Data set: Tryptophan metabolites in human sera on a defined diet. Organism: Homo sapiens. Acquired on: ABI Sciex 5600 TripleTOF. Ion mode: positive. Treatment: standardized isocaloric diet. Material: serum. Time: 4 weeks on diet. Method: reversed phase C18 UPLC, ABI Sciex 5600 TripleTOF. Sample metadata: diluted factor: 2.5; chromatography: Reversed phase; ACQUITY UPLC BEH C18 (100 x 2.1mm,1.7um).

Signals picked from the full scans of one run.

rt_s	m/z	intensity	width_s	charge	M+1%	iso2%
660	363.219	1.1e2	41	-	-	-
660	233.139	8.5e1	16	-	-	-
662	382.268	3.7e2	16	-	-	-
662	195.931	1.7e2	55	-	-	-
662	393.340	1.6e2	25	-	-	-
662	327.113	1.1e2	57	-	-	-
662	165.106	9.7e1	53	-	-	-
662	249.212	8.8e1	14	-	-	-
662	268.129	7.8e1	21	-	-	-
662	104.016	7.4e1	51	-	-	-
662	278.277	6.2e1	21	-	-	-
665	153.140	3.9e2	16	-	-	-
665	200.156	2.8e2	16	-	-	-
665	135.129	2.7e2	16	-	-	-
665	267.187	2.0e2	25	-	-	-
665	123.092	2.0e2	16	-	-	-
665	172.150	1.5e2	21	-	-	-
665	167.053	1.3e2	21	-	-	-
665	129.064	1.0e2	18	-	-	-
665	110.969	1.0e2	28	-	-	-
665	94.973	9.2e1	53	-	-	-
665	219.126	8.9e1	16	-	-	-
665	94.072	8.4e1	41	-	-	-
665	125.975	8.3e1	16	-	-	-
667	250.204	2.8e2	37	-	-	-
667	261.167	1.9e2	16	-	-	-
667	392.332	1.7e2	71	-	-	-
667	278.203	1.3e2	18	-	-	-
667	185.133	1.2e2	37	-	-	-
667	344.281	1.2e2	12	-	-	-
667	371.274	1.1e2	25	-	-	-
667	423.251	8.7e1	18	-	-	-
667	182.979	7.5e1	34	-	-	-
667	163.090	6.1e1	18	-	-	-
669	330.299	3.9e2	16	-	-	-
669	115.973	3.2e2	25	-	-	-
669	193.105	1.1e2	14	-	-	-
669	110.068	1.0e2	23	-	-	-
672	311.181	3.3e2	14	-	-	-
672	271.184	2.8e2	11	-	-	-
672	346.267	2.6e2	14	-	-	-
672	427.244	2.5e2	12	-	-	-
672	223.191	2.3e2	18	-	-	-
672	239.117	1.8e2	28	-	-	-
672	261.138	1.1e2	18	-	-	-
672	267.148	9.4e1	14	-	-	-
672	391.251	9.2e1	30	-	-	-
672	115.101	5.1e1	23	-	-	-
674	70.996	9.8e1	44	-	-	-
674	85.947	6.9e1	23	-	-	-
676	277.170	4.7e2	14	-	-	-
676	237.171	3.5e2	18	-	-	-
676	299.215	3.1e2	14	-	-	-
676	384.341	2.2e2	32	-	-	-
676	365.234	1.9e2	28	-	-	-
676	261.172	1.9e2	16	-	-	-
676	273.196	1.6e2	39	-	-	-
676	187.078	1.4e2	32	-	-	-
676	337.201	1.0e2	25	-	-	-
676	268.132	9.8e1	41	-	-	-
679	207.157	4.6e2	11	-	-	-
679	225.171	4.3e2	7	-	-	-
679	353.231	3.2e2	18	-	-	-
679	265.169	2.7e2	9	-	-	-
679	209.138	2.3e2	53	-	-	-
679	136.073	2.3e2	30	-	-	-
679	203.072	2.2e2	18	-	-	-
679	448.316	1.7e2	14	-	-	-
679	159.979	1.7e2	30	-	-	-
679	140.104	1.7e2	14	-	-	-
679	333.205	1.5e2	23	-	-	-
679	446.180	1.3e2	16	-	-	-
679	179.159	1.2e2	11	-	-	-
679	425.263	1.1e2	14	-	-	-
679	197.105	1.0e2	28	-	-	-
679	84.050	1.0e2	41	-	-	-
679	209.171	9.6e1	18	-	-	-
681	149.037	5.7e2	21	-	-	-
681	334.272	3.4e2	21	1	35	-
681	307.221	2.1e2	14	-	-	-
681	315.209	1.4e2	21	-	-	-
681	208.962	1.1e2	23	-	-	-
681	61.011	8.8e1	60	-	-	-
681	351.214	5.9e1	14	-	-	-
683	398.231	6.0e2	7	-	-	-
683	243.185	5.9e2	28	-	-	-
683	309.200	5.8e2	23	1	29	-
683	354.301	5.6e2	14	-	-	-
683	315.170	3.3e2	28	-	-	-
683	441.298	3.3e2	23	-	-	-
683	478.339	3.0e2	7	-	-	-
683	348.253	2.9e2	11	-	-	-
683	411.343	2.6e2	14	-	-	-
683	332.316	2.2e2	28	-	-	-
683	341.229	1.9e2	14	-	-	-
683	220.201	1.6e2	16	-	-	-
683	281.166	1.1e2	32	-	-	-
683	381.320	1.0e2	21	-	-	-
683	107.094	9.6e1	28	-	-	-
683	169.137	8.2e1	46	-	-	-
685	375.302	5.6e2	7	-	-	-
685	358.322	3.3e2	23	-	-	-
685	455.278	3.2e2	14	-	-	-
685	326.266	1.5e2	21	-	-	-
685	317.173	1.0e2	16	-	-	-
688	387.280	5.3e2	18	-	-	-
688	303.266	3.1e2	12	-	-	-
688	434.326	2.9e2	16	-	-	-
688	448.350	2.4e2	23	-	-	-
688	294.273	2.4e2	34	-	-	-
688	397.264	2.1e2	9	-	-	-
688	368.279	1.9e2	14	-	-	-
688	473.334	1.8e2	23	-	-	-
688	355.109	1.6e2	37	-	-	-
688	316.174	1.2e2	28	-	-	-
688	270.308	9.4e1	41	-	-	-
690	445.292	5.3e2	23	-	-	-
690	401.295	2.6e2	23	-	-	-
690	287.217	1.6e2	16	-	-	-
690	214.111	1.5e2	18	-	-	-
692	427.282	5.6e2	16	-	-	-
692	359.246	2.8e2	9	-	-	-
692	388.281	2.7e2	7	-	-	-
692	269.168	1.8e2	23	-	-	-
692	347.219	1.6e2	14	-	-	-
692	169.101	1.5e2	32	-	-	-
692	457.235	1.4e2	18	-	-	-
692	455.367	1.2e2	18	-	-	-
695	350.266	3.6e2	12	-	-	-
699	55.012	2.7e2	62	-	-	-
699	403.274	2.1e2	16	-	-	-
699	453.261	1.5e2	53	-	-	-
699	361.262	1.5e2	16	-	-	-
702	367.259	3.6e2	11	-	-	-
702	300.177	3.5e2	106	-	-	-
702	295.220	3.4e2	11	-	-	-
702	351.216	3.2e2	9	-	-	-
702	197.174	2.8e2	18	-	-	-
702	153.141	2.7e2	14	-	-	-
702	353.285	2.5e2	28	-	-	-
702	279.261	2.5e2	18	-	-	-
702	292.263	2.4e2	9	-	-	-
702	301.172	2.4e2	18	-	-	-
702	372.141	2.2e2	28	-	-	-
702	400.301	2.2e2	18	-	-	-
702	187.076	2.0e2	14	-	-	-
702	352.349	2.0e2	51	-	-	-
702	321.200	1.7e2	18	-	-	-
702	235.155	1.4e2	18	-	-	-
702	167.087	1.3e2	18	-	-	-
702	121.110	1.2e2	14	-	-	-
702	237.133	1.2e2	21	-	-	-
702	199.189	8.4e1	11	-	-	-
702	93.077	6.7e1	23	-	-	-
704	211.154	3.6e2	9	-	-	-
704	81.076	8.0e1	60	-	-	-
704	53.847	8.0e1	48	-	-	-
706	279.122	5.0e2	12	-	-	-
706	278.278	5.0e2	14	-	-	-
706	348.250	4.1e2	21	-	-	-
706	100.964	3.3e2	23	-	-	-
706	207.158	3.3e2	9	-	-	-
706	234.116	3.0e2	25	-	-	-
706	114.101	2.7e2	14	-	-	-
706	197.138	2.7e2	9	-	-	-
706	330.300	2.4e2	30	-	-	-
706	203.072	2.3e2	14	-	-	-
706	241.133	2.2e2	14	-	-	-
706	239.261	2.0e2	14	-	-	-
706	381.229	1.9e2	14	-	-	-
706	99.976	1.9e2	76	-	-	-
706	411.324	1.8e2	18	-	-	-
706	221.137	1.8e2	14	-	-	-
706	489.360	1.8e2	18	-	-	-
706	129.080	1.7e2	18	-	-	-
706	265.170	1.6e2	32	-	-	-
706	389.809	1.6e2	12	-	-	-
706	370.298	1.5e2	21	-	-	-
706	367.288	1.5e2	9	-	-	-
706	103.963	1.5e2	9	-	-	-
706	156.981	1.5e2	23	-	-	-
706	288.185	1.4e2	18	-	-	-
706	223.153	1.3e2	46	-	-	-
706	181.175	1.3e2	14	-	-	-
706	123.108	1.3e2	23	-	-	-
706	291.185	1.0e2	14	-	-	-
708	429.296	5.4e2	21	-	-	-
708	411.287	4.3e2	16	-	-	-
708	194.136	3.6e2	23	-	-	-
708	381.355	2.6e2	16	-	-	-
708	307.184	9.9e1	32	-	-	-
708	155.121	8.9e1	14	-	-	-
708	123.063	7.2e1	23	-	-	-
713	253.206	4.6e2	16	-	-	-
713	355.146	1.5e2	44	-	-	-
713	195.090	1.4e2	21	-	-	-
715	413.257	4.8e2	11	-	-	-
715	249.135	1.7e2	32	-	-	-
718	365.233	2.1e2	21	-	-	-
718	393.267	1.5e2	30	-	-	-
